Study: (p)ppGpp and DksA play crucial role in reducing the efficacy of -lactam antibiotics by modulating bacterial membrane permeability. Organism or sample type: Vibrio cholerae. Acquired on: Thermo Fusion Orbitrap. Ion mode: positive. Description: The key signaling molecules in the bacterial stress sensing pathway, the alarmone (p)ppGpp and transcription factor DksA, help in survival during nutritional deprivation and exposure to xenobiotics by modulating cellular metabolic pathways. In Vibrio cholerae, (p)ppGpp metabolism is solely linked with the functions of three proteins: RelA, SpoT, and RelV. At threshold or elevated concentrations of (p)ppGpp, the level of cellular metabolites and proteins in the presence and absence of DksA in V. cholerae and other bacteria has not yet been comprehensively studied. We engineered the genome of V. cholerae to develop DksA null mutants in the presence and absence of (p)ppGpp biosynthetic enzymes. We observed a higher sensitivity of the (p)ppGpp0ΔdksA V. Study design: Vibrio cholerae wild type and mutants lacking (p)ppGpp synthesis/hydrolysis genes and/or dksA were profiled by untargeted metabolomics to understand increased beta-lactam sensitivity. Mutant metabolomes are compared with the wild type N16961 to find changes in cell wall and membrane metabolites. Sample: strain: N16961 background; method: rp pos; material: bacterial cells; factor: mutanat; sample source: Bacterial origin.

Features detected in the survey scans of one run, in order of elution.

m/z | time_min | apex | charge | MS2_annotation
680.535 | 11.71 | 1.7e6 | 2 |
369.240 | 11.71 | 1.1e6 | 1 |
708.015 | 11.71 | 7.5e5 | 2 |
745.514 | 11.71 | 6.3e5 | 1 |
282.279 | 11.71 | 6.2e5 | 1 |
744.554 | 11.71 | 4.6e5 | 1 |
399.259 | 11.71 | 4.2e5 | 1 |
507.408 | 11.71 | 3.6e5 | 2 |
672.546 | 11.71 | 3.0e5 | - |
575.503 | 11.71 | 2.5e5 | 1 |
431.209 | 11.71 | 2.2e5 | 1 |
523.383 | 11.71 | 1.4e5 | - |
729.536 | 11.71 | 1.2e5 | 1 |
700.026 | 11.71 | 1.2e5 | 2 |
239.237 | 11.71 | 1.1e5 | - |
407.275 | 11.71 | 1.0e5 | 1 |
873.154 | 11.71 | 8.7e4 | 1 |
678.507 | 11.71 | 7.5e4 | 1 |
716.001 | 11.71 | 6.3e4 | 1 |
711.006 | 11.71 | 5.3e4 | - |
435.205 | 11.71 | 5.2e4 | - |
376.342 | 11.71 | 5.1e4 | - |
391.284 | 11.74 | 4.9e5 | 1 |
413.266 | 11.74 | 4.7e5 | 1 |
542.877 | 11.74 | 3.0e5 | 2 |
743.543 | 11.74 | 1.9e5 | - |
439.203 | 11.74 | 7.2e4 | - |
900.634 | 11.74 | 6.2e4 | 2 |
534.888 | 11.74 | 4.7e4 | 2 |
406.329 | 11.74 | 4.7e4 | - |
457.350 | 11.80 | 7.6e4 | 1 |
501.376 | 11.80 | 6.0e4 | 1 |
377.739 | 11.83 | 7.6e5 | 2 |
738.504 | 11.83 | 5.0e5 | 1 | C39H74NO8P [M+Na]+
743.483 | 11.83 | 2.1e5 | 1 | C38H73O10P [M+Na]+
369.750 | 11.83 | 1.3e5 | 2 |
735.496 | 11.83 | 1.2e5 | 2 |
378.746 | 11.83 | 1.0e5 | 1 |
496.421 | 11.83 | 5.3e4 | 1 |
512.504 | 11.86 | 6.2e5 | 1 | C32H66NO3+
721.501 | 11.86 | 2.0e5 | 1 | C38H73O10P [M+H]+
364.731 | 11.86 | 1.2e5 | 2 |
759.448 | 11.86 | 8.1e4 | 1 |
800.475 | 11.86 | 4.8e4 | 1 |
116.986 | 11.95 | 1.3e6 | 1 |
84.960 | 11.95 | 4.6e5 | - |
133.035 | 11.95 | 2.6e5 | - |
119.019 | 11.95 | 1.1e5 | - |
162.991 | 11.95 | 1.0e5 | - |
101.003 | 11.95 | 7.8e4 | 1 |
101.008 | 11.95 | 5.8e4 | 1 |
166.985 | 11.95 | 5.3e4 | - |
134.997 | 11.98 | 5.0e5 | 1 |
149.012 | 11.98 | 4.9e5 | - |
102.970 | 11.98 | 1.3e5 | - |
120.981 | 11.98 | 4.6e4 | - |
301.169 | 12.04 | 1.5e5 | 1 |
140.953 | 12.07 | 6.7e4 | - |
185.115 | 12.07 | 4.6e4 | - |
162.991 | 12.10 | 1.0e5 | - |
309.204 | 12.10 | 1.0e5 | 1 |
297.240 | 12.13 | 3.7e5 | 1 |
283.224 | 12.13 | 2.0e5 | - | C15H32NaO3+
184.058 | 12.13 | 4.6e4 | - |
127.035 | 12.16 | 1.1e5 | - |
155.030 | 12.16 | 1.1e5 | 1 |
141.014 | 12.16 | 4.9e4 | - |
164.984 | 12.25 | 6.3e4 | - |
162.991 | 12.28 | 8.0e4 | - |
221.154 | 12.31 | 5.6e4 | - | C14H21O2+
118.979 | 12.39 | 5.7e4 | - |
181.029 | 12.42 | 6.5e4 | - |
153.034 | 12.48 | 7.9e4 | - |
149.003 | 12.54 | 3.9e5 | 1 |
139.018 | 12.57 | 4.6e4 | - |
125.039 | 12.60 | 1.8e5 | - |
